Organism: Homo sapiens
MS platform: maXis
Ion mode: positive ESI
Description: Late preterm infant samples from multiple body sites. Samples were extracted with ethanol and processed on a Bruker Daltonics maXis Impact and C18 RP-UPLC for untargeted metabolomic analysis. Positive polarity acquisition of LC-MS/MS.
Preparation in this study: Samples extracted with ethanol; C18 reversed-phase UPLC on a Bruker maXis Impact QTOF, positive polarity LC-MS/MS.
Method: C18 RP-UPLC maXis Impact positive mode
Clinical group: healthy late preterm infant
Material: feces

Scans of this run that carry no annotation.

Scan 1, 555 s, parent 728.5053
[728.505,100]
[447.295,4]
[505.338,4]
[725.508,4]
[389.255,3]
[563.379,3]
[117.093,3]
[621.425,2]
[726.173,2]
[175.133,2]
[337.107,2]
[725.835,2]
[724.975,2]
[679.469,2]
[313.200,2]
[186.126,2]
[233.176,2]
[725.408,1]
[157.102,1]
[115.076,1]
[726.511,1]
[448.295,1]
[506.342,1]
[157.123,1]
[564.388,1]
[331.215,1]
[184.074,1]
[99.082,1]

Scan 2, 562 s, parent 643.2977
[643.301,100]
[641.478,18]
[423.364,15]
[424.367,15]
[641.433,12]
[317.179,12]
[640.465,12]
[149.098,7]
[227.127,6]
[151.108,6]
[411.367,6]
[326.203,5]
[325.204,5]
[205.199,5]
[189.115,5]
[145.102,5]
[337.106,5]
[338.110,5]
[245.144,5]

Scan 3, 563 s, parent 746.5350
[117.092,100]
[389.254,84]
[447.296,81]
[505.338,78]
[175.133,75]
[563.382,54]
[621.421,53]
[233.177,51]
[679.463,41]
[737.508,36]
[331.211,35]
[157.104,31]
[99.081,29]
[115.077,27]
[564.381,26]
[313.196,25]
[448.300,24]
[157.124,23]
[186.124,23]
[371.244,22]
[744.509,19]
[506.349,19]
[743.547,19]
[622.423,18]
[215.148,18]
[184.078,15]
[255.158,14]
[390.255,14]

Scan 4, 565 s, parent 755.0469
[447.296,100]
[505.339,81]
[117.092,77]
[175.133,66]
[563.381,59]
[621.425,58]
[389.255,56]
[186.125,45]
[233.176,42]
[679.467,39]
[157.105,36]
[184.075,32]
[737.508,31]
[157.124,29]
[313.199,29]
[331.212,27]
[622.430,26]
[564.381,25]
[99.082,23]
[215.149,23]
[115.077,22]
[753.508,20]
[503.323,20]
[680.467,19]
[506.341,19]
[448.297,17]
[738.504,17]
[445.278,16]

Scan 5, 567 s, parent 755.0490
[505.338,100]
[447.296,97]
[117.092,93]
[175.134,90]
[621.423,87]
[389.253,78]
[563.381,75]
[157.105,70]
[186.125,68]
[737.508,60]
[679.467,54]
[233.176,52]
[331.212,42]
[184.074,39]
[99.082,39]
[115.076,32]
[564.385,27]
[215.150,26]
[448.301,25]
[680.471,23]
[313.202,21]
[738.505,20]
[506.341,20]
[753.499,19]
[561.358,18]
[390.258,18]
[622.428,17]
[273.186,16]

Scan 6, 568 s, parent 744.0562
[117.092,100]
[447.295,80]
[505.338,66]
[175.134,60]
[115.077,60]
[389.253,58]
[563.382,53]
[621.422,46]
[679.468,40]
[233.176,37]
[157.123,33]
[331.211,30]
[737.507,29]
[445.279,24]
[99.081,20]
[503.323,20]
[157.104,20]
[506.343,20]
[448.299,20]
[186.125,20]
[313.198,19]
[622.428,19]
[387.239,15]
[561.365,15]
[677.450,14]
[564.384,14]
[619.409,13]
[255.159,13]

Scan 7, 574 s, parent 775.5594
[117.092,100]
[175.134,68]
[447.295,65]
[389.255,61]
[563.380,52]
[621.418,49]
[505.336,48]
[233.176,42]
[679.463,33]
[737.504,30]
[157.123,30]
[186.125,27]
[115.075,26]
[157.104,25]
[99.081,24]
[313.199,23]
[506.342,23]
[331.212,22]
[371.243,19]
[337.107,19]
[773.523,16]
[215.147,15]
[291.220,13]
[448.300,13]
[738.521,13]
[108.087,13]
[445.280,12]
[87.046,12]

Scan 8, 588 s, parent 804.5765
[117.092,100]
[175.134,82]
[563.382,61]
[505.338,61]
[447.295,59]
[389.253,58]
[621.422,53]
[679.462,43]
[737.505,41]
[233.176,40]
[186.125,36]
[115.077,33]
[157.123,32]
[157.105,31]
[795.550,28]
[331.211,27]
[564.383,22]
[680.468,21]
[622.424,19]
[108.087,19]
[448.300,18]
[313.200,18]
[355.032,16]
[796.547,16]
[99.081,16]
[738.517,14]
[387.237,13]
[503.326,13]

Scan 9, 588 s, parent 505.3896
[505.389,100]
[262.255,9]
[324.324,3]
[370.328,2]
[503.364,2]
[502.432,2]
[503.320,2]

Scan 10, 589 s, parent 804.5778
[117.092,100]
[175.134,76]
[447.296,69]
[563.380,65]
[505.336,63]
[389.253,62]
[621.423,56]
[679.466,50]
[233.176,43]
[157.123,42]
[737.505,36]
[115.076,33]
[186.125,32]
[157.105,31]
[795.549,28]
[99.081,26]
[331.211,22]
[313.201,20]
[448.299,19]
[680.468,19]
[506.340,19]
[564.381,17]
[445.282,17]
[622.426,17]
[390.256,16]
[371.242,16]
[738.507,15]
[619.406,14]

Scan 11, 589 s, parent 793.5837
[117.092,100]
[175.134,99]
[157.123,62]
[115.076,58]
[108.087,57]
[233.176,45]
[137.108,39]
[99.081,34]
[87.045,31]
[166.128,18]
[291.220,16]
[367.269,12]
[204.154,9]
[159.139,9]
[309.228,9]
[97.065,8]
[101.097,8]
[176.140,8]
[173.118,8]
[234.180,7]
[349.262,7]
[425.311,7]
[79.068,7]
[158.125,6]
[215.166,6]
[483.359,6]
[251.187,6]
[118.095,6]

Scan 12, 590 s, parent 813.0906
[175.133,100]
[505.339,87]
[563.380,87]
[389.254,78]
[117.091,75]
[621.424,73]
[679.464,72]
[447.296,71]
[737.506,67]
[186.126,54]
[233.176,52]
[157.123,50]
[680.464,37]
[157.106,32]
[795.552,31]
[215.146,29]
[115.077,29]
[564.385,27]
[331.210,26]
[738.511,25]
[622.423,24]
[506.340,23]
[313.199,23]
[99.082,22]
[291.219,21]
[445.279,19]
[448.302,19]
[796.551,18]

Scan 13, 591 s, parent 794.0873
[117.092,100]
[108.087,88]
[175.134,84]
[115.076,55]
[157.123,53]
[137.108,47]
[87.045,43]
[233.176,39]
[99.082,38]
[291.215,14]
[166.128,13]
[367.272,12]
[309.229,9]
[204.154,9]
[425.311,9]
[195.151,8]
[118.094,8]
[101.099,8]
[79.068,8]
[251.186,7]
[234.180,7]
[791.547,7]
[158.127,7]
[173.118,6]
[368.273,5]
[101.061,5]
[176.136,4]
[231.158,4]

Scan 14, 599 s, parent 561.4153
[561.415,100]
[559.401,7]
[275.126,6]
[262.256,3]
[282.281,2]
[447.294,2]
[175.135,1]
[263.254,1]
[249.110,1]
[277.147,1]
[389.256,1]
[409.267,1]
[558.418,1]
[310.314,1]
[299.306,1]
[149.094,1]
[409.768,1]
[151.113,1]
[313.202,1]
[467.315,1]
[371.236,1]
[236.238,1]

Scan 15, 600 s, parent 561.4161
[561.416,100]
[262.255,15]
[275.126,9]
[559.405,9]
[389.251,4]
[280.264,4]
[447.295,3]
[310.315,2]
[117.092,2]
[496.333,2]
[380.244,2]
[277.140,2]
[95.085,2]
[263.257,1]
[276.133,1]
[250.257,1]
[149.093,1]
[558.416,1]
[186.127,1]
[505.338,1]
[342.221,1]
[282.278,1]

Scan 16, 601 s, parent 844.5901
[844.588,100]
[447.296,6]
[563.381,6]
[505.338,6]
[117.092,6]
[679.464,6]
[621.422,5]
[175.132,5]
[737.508,5]
[795.546,4]
[389.251,4]
[186.126,4]
[331.210,3]
[215.146,3]
[157.104,3]
[99.083,3]
[680.464,2]
[738.511,2]
[233.176,2]
[622.423,2]
[564.383,2]
[244.166,2]
[506.339,2]
[157.122,2]
[273.190,2]
[313.198,2]
[619.408,1]
[115.077,1]

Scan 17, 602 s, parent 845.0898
[845.091,100]
[843.579,15]
[447.297,6]
[621.423,6]
[563.380,6]
[505.339,5]
[737.508,5]
[679.468,5]
[175.134,4]
[117.092,4]
[389.253,4]
[157.105,3]
[622.427,3]
[795.547,3]
[186.125,3]
[233.177,2]
[215.147,2]
[680.474,2]
[99.081,2]
[448.296,2]
[331.212,2]
[506.340,2]
[564.385,2]
[313.201,1]
[796.554,1]
[738.507,1]
[273.188,1]
[115.076,1]

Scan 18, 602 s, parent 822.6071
[175.134,100]
[117.091,83]
[108.087,59]
[115.076,47]
[233.176,38]
[157.122,38]
[99.082,36]
[137.108,28]
[87.046,28]
[166.129,27]
[367.269,16]
[291.216,11]
[195.149,9]
[425.315,9]
[159.141,7]
[234.177,7]
[176.135,7]
[101.096,7]
[116.080,7]
[204.155,6]
[79.067,6]
[483.355,6]
[158.128,6]
[251.184,6]
[173.117,5]
[231.158,4]
[118.095,4]
[97.065,4]

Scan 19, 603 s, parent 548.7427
[262.257,100]
[117.093,70]
[87.045,61]
[261.146,53]
[175.132,45]
[157.124,38]
[545.415,37]
[99.081,34]
[546.420,33]
[233.174,29]
[250.257,28]
[115.077,25]
[291.200,21]
[280.260,20]
[101.060,18]
[494.010,17]
[145.101,17]
[263.161,16]
[337.110,15]
[319.229,13]
[135.118,13]
[176.142,13]
[125.097,12]
[108.087,12]
[149.057,12]
[263.256,12]
[118.094,11]
[133.102,11]

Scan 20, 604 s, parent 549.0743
[547.431,100]
[117.092,78]
[262.254,68]
[175.135,67]
[87.045,64]
[291.197,51]
[494.008,44]
[319.227,38]
[263.162,26]
[546.426,24]
[157.124,24]
[108.089,22]
[99.080,22]
[115.076,21]
[264.263,17]
[280.272,16]
[233.173,14]
[263.255,14]
[97.066,14]
[292.197,12]
[293.207,12]
[337.105,11]
[250.250,11]

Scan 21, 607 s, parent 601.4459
[317.174,100]
[601.447,27]
[411.364,25]
[318.177,18]
[412.367,8]
[599.426,3]
[315.161,2]
[319.183,2]

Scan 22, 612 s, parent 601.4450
[411.364,100]
[317.174,72]
[412.367,33]
[601.448,26]
[318.176,14]
[413.371,4]
[315.155,4]
[319.188,4]
[599.433,3]
[393.355,2]
[81.071,1]
[411.252,1]

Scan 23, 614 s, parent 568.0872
[117.092,100]
[175.133,68]
[87.046,65]
[99.081,42]
[115.077,41]
[108.087,33]
[157.124,25]
[233.175,17]
[137.107,13]
[83.088,9]
[176.135,9]
[79.067,9]
[118.097,9]
[554.516,7]
[264.270,7]
[101.058,7]
[310.310,7]
[116.079,7]
[282.283,7]
[426.346,6]
[425.317,6]
[291.218,6]
[309.231,6]
[59.056,5]
[251.165,5]
[367.271,5]

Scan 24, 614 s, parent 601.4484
[317.173,100]
[411.364,77]
[319.188,36]
[601.446,34]
[412.366,25]
[318.177,17]
[599.432,7]
[320.195,7]
[413.373,5]
[315.156,4]
[174.073,3]
[203.095,3]
[291.151,2]
[558.023,2]
[207.937,2]
[249.060,2]
[81.072,2]

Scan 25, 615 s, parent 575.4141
[117.092,100]
[108.087,89]
[575.417,76]
[87.045,72]
[175.133,63]
[157.124,60]
[389.255,60]
[447.291,56]
[505.338,47]
[99.082,45]
[115.076,44]
[563.378,38]
[233.175,28]
[137.106,23]
[331.213,21]
[313.199,18]
[445.280,16]
[503.320,15]
[186.125,15]
[572.030,15]
[506.340,14]
[195.151,12]
[371.242,12]
[573.413,12]
[429.281,12]
[97.069,11]
[79.067,11]
[159.138,10]

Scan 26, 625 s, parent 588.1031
[264.269,100]
[117.092,49]
[558.021,37]
[175.133,23]
[115.076,21]
[333.204,20]
[99.082,19]
[157.122,19]
[282.282,19]
[265.273,18]
[87.046,18]
[233.176,17]
[586.050,15]
[108.085,13]
[252.271,12]
[585.453,7]
[79.068,7]
[118.095,5]
[176.135,5]
[559.025,5]
[334.207,5]
[97.066,4]
[159.139,4]
[568.512,4]
[301.179,4]
[476.001,4]
[367.269,4]
[303.193,4]

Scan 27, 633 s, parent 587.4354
[264.270,100]
[265.271,17]
[282.279,15]
[558.019,15]
[570.529,13]
[117.091,13]
[175.133,12]
[252.271,11]
[284.294,9]
[571.531,9]
[266.280,8]
[115.076,7]
[587.442,6]
[87.045,6]
[333.204,6]
[99.083,6]
[411.363,5]
[552.525,4]
[157.123,3]
[302.306,3]
[283.277,3]
[95.087,3]
[121.101,2]
[227.204,2]
[109.102,2]

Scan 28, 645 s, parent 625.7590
[623.034,100]
[622.031,88]
[624.036,17]
[540.007,13]
[541.011,8]
[477.991,6]
[475.995,5]
[558.017,5]
[393.973,4]
[455.989,3]
[413.979,3]
[478.992,3]
[415.975,3]
[331.954,3]
[559.020,3]
[351.962,2]
[289.942,2]
[174.072,2]
[203.093,1]
[477.001,1]
[542.013,1]
[353.958,1]
[232.114,1]
[287.947,1]
[394.972,1]
[245.938,1]
[456.992,1]
[457.986,1]

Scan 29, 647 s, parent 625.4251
[622.032,100]
[623.035,23]
[540.008,11]
[477.992,4]
[558.018,4]
[475.996,2]
[393.972,2]
[455.988,2]
[541.010,2]
[415.974,2]
[413.978,1]
[331.955,1]
[351.961,1]

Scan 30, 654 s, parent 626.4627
[623.035,100]
[624.037,24]
[541.012,11]
[117.092,6]
[622.032,4]
[478.992,4]
[559.022,3]
[175.133,3]
[540.008,3]
[115.076,2]
[157.123,2]
[393.973,2]
[476.995,2]
[87.044,1]
[394.975,1]
[542.009,1]
[233.178,1]
[477.993,1]
[622.891,1]
[480.000,1]
[137.109,1]
[99.080,1]
[415.973,1]
[289.942,1]
[456.993,1]
[351.960,1]
[560.026,1]

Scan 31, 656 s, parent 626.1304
[623.035,100]
[624.036,21]
[622.032,10]
[541.011,8]
[117.093,4]
[478.990,3]
[540.009,3]
[559.019,3]
[477.994,2]
[175.134,2]
[115.076,2]
[87.045,2]
[99.081,2]
[542.016,1]
[415.976,1]
[476.996,1]
[393.974,1]
[331.954,1]
[157.123,1]
[233.177,1]
[456.987,1]
[394.975,1]
[475.990,1]

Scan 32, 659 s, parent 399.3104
[399.310,100]
[396.423,22]
[397.424,11]
[147.118,8]
[397.385,7]
[161.132,7]
[135.120,5]
[117.964,4]

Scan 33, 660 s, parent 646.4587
[232.114,100]
[203.094,96]
[174.074,72]
[155.080,72]
[261.137,50]
[233.114,43]
[175.071,36]
[117.092,33]
[447.298,32]
[249.064,32]
[262.132,31]
[99.082,30]
[597.317,29]
[621.423,29]
[115.077,24]
[563.385,21]
[539.276,21]
[389.251,21]
[423.187,20]
[505.332,19]
[481.234,19]
[365.148,18]
[175.135,18]
[204.097,17]
[467.311,16]
[87.045,16]
[357.204,15]
[438.284,14]

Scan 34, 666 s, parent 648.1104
[648.114,100]
[117.092,37]
[203.092,29]
[232.115,26]
[337.105,20]
[174.072,17]
[157.121,17]
[621.417,15]
[175.132,13]
[99.082,13]
[249.057,11]
[447.293,11]
[79.068,11]
[505.338,11]
[506.347,10]
[423.194,9]
[496.334,9]
[108.088,9]
[261.137,9]
[255.235,9]
[328.179,9]
[389.253,9]
[262.134,9]
[597.315,8]
[365.146,8]
[481.229,8]
[87.047,7]
[522.530,7]

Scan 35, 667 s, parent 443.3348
[443.337,100]
[315.102,10]
[333.114,7]
[389.174,6]
[259.035,6]
[441.415,4]
[390.172,4]

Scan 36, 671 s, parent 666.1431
[203.095,100]
[232.114,85]
[447.293,67]
[621.420,67]
[117.092,60]
[175.134,54]
[174.070,53]
[261.136,50]
[467.309,47]
[186.126,46]
[389.249,45]
[155.078,43]
[505.333,42]
[563.382,40]
[233.110,40]
[409.269,38]
[380.246,33]
[663.463,33]
[262.132,32]
[175.071,31]
[496.331,29]
[351.222,29]
[249.064,28]
[438.289,28]
[525.347,27]
[115.077,27]
[157.123,24]
[204.094,24]

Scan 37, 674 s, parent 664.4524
[203.093,100]
[232.114,90]
[155.080,76]
[233.111,75]
[174.073,75]
[261.137,61]
[175.134,44]
[249.068,40]
[438.290,40]
[117.093,37]
[447.295,36]
[175.072,35]
[621.418,30]
[409.269,30]
[204.096,28]
[290.160,28]
[655.361,27]
[365.148,27]
[389.256,27]
[505.341,23]
[380.753,23]
[409.771,23]
[233.174,22]
[496.337,22]
[307.107,22]
[262.133,21]
[539.269,21]
[328.184,21]

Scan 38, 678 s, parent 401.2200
[399.311,100]
[352.679,37]
[115.966,22]
[353.181,21]
[248.072,19]
[264.102,13]
[353.679,13]
[271.111,10]
[250.065,8]
[354.184,7]
[266.100,7]
[133.974,6]

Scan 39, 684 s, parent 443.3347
[443.337,100]
[352.677,18]
[353.678,8]
[441.320,6]
[353.174,5]
[389.171,5]
[354.678,5]
[354.183,5]
[315.096,4]
[133.102,4]
[259.036,4]
[179.065,4]
[333.110,3]
[248.086,3]

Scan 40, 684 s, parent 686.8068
[686.807,100]
[232.115,19]
[679.467,17]
[621.427,12]
[505.341,11]
[447.291,10]
[174.074,10]
[389.261,9]
[175.133,9]
[563.384,7]
[467.315,7]
[438.295,7]
[249.061,7]
[525.356,6]
[423.190,6]
[203.091,6]
[115.075,6]
[380.248,6]
[409.772,6]
[496.849,6]
[554.369,5]
[261.135,5]
[117.093,5]
[619.396,5]
[247.055,5]
[157.105,5]
[290.157,5]
[233.109,5]

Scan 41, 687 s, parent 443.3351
[443.337,100]
[389.165,10]
[352.680,7]
[333.111,6]
[315.103,5]
[354.179,5]
[179.068,5]
[259.041,5]
[353.672,4]
[441.312,4]

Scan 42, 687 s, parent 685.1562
[679.465,100]
[409.267,85]
[496.335,80]
[175.132,79]
[203.093,78]
[621.416,76]
[261.137,72]
[174.074,70]
[467.312,69]
[117.090,68]
[505.328,65]
[232.118,61]
[233.177,58]
[447.295,57]
[157.123,45]
[380.248,45]
[563.379,41]
[389.249,40]
[503.331,39]
[438.291,38]
[525.356,38]
[99.080,38]
[409.775,38]
[233.111,36]
[525.851,35]
[429.282,34]
[583.394,31]
[249.058,31]

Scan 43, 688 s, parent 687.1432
[687.142,100]
[679.462,11]
[389.251,8]
[232.114,8]
[563.381,7]
[621.419,7]
[174.073,7]
[380.251,7]
[409.265,7]
[175.133,7]
[438.292,7]
[467.307,6]
[505.337,6]
[203.094,6]
[496.335,6]
[447.294,5]
[313.199,5]
[331.211,5]
[261.137,4]
[525.350,4]
[351.226,4]
[597.319,4]
[204.090,4]
[249.065,4]
[157.122,3]
[539.266,3]
[496.829,3]
[233.174,3]

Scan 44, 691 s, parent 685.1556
[438.291,100]
[447.296,86]
[409.272,75]
[563.382,75]
[679.459,71]
[621.423,71]
[203.094,69]
[389.251,69]
[175.134,64]
[174.072,57]
[467.311,52]
[505.335,49]
[496.335,48]
[380.245,45]
[351.229,41]
[232.114,40]
[261.134,38]
[117.092,38]
[525.353,36]
[622.421,36]
[680.471,31]
[448.301,31]
[467.809,30]
[409.773,29]
[233.178,28]
[99.081,28]
[554.381,25]
[291.217,24]

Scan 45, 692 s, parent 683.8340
[563.382,100]
[389.255,86]
[117.092,84]
[447.294,74]
[409.268,69]
[505.336,67]
[438.288,62]
[525.349,61]
[438.791,60]
[496.832,60]
[331.211,59]
[621.420,56]
[554.374,55]
[679.462,52]
[261.137,49]
[203.095,46]
[467.315,45]
[448.302,43]
[175.135,43]
[496.330,42]
[249.066,39]
[467.822,37]
[157.104,36]
[366.139,33]
[174.074,32]
[365.144,31]
[680.467,29]
[342.220,28]

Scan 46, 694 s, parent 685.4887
[117.090,100]
[447.294,99]
[563.376,99]
[232.114,94]
[621.423,92]
[505.338,86]
[389.252,71]
[438.290,70]
[175.136,69]
[679.466,68]
[203.095,64]
[174.072,63]
[409.269,56]
[380.250,49]
[249.065,48]
[186.124,45]
[467.810,42]
[496.330,42]
[157.102,42]
[99.080,41]
[371.246,41]
[290.155,41]
[680.459,40]
[467.313,39]
[87.046,37]
[438.796,36]
[155.079,35]
[262.134,35]

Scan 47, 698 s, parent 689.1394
[687.141,100]
[686.807,94]
[687.475,64]
[679.457,7]
[621.427,7]
[117.090,6]
[174.072,5]
[233.114,5]
[438.289,5]
[680.469,5]
[232.113,5]
[389.252,5]
[481.232,5]
[447.296,4]
[563.381,4]
[155.080,4]
[203.094,3]
[365.146,3]
[249.064,3]
[261.140,3]
[99.080,3]
[290.150,3]
[247.049,3]
[307.102,3]
[505.343,3]
[423.194,3]
[175.134,2]
[209.031,2]

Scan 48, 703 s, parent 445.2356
[443.335,100]
[445.234,27]
[389.173,11]
[333.103,4]
[315.096,4]

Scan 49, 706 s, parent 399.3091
[399.310,100]
[147.116,11]
[95.087,8]
[161.132,8]
[115.965,5]
[175.150,5]
[109.102,5]
[397.386,3]
[81.072,3]

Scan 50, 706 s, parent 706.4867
[706.490,100]
[365.136,11]
[447.295,8]
[563.381,8]
[409.267,7]
[467.813,6]
[679.466,6]
[505.337,6]
[389.251,6]
[438.288,6]
[117.092,6]
[467.307,5]
[621.422,4]
[438.794,4]
[496.834,4]
[525.855,4]
[175.134,4]
[409.770,4]
[366.143,4]
[496.329,4]
[380.244,4]
[525.352,4]
[554.370,3]
[174.072,3]
[351.225,3]
[233.176,3]
[583.398,3]
[680.469,3]

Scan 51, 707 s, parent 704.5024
[447.295,100]
[365.136,97]
[438.291,84]
[117.092,76]
[621.416,72]
[563.380,72]
[679.463,70]
[380.249,69]
[467.308,66]
[389.250,62]
[505.340,59]
[186.124,48]
[525.352,46]
[409.273,44]
[409.764,42]
[233.177,40]
[438.794,40]
[87.047,40]
[525.849,39]
[351.226,37]
[680.478,35]
[115.077,33]
[496.834,33]
[622.420,29]
[487.327,29]
[496.336,28]
[554.374,28]
[583.396,28]
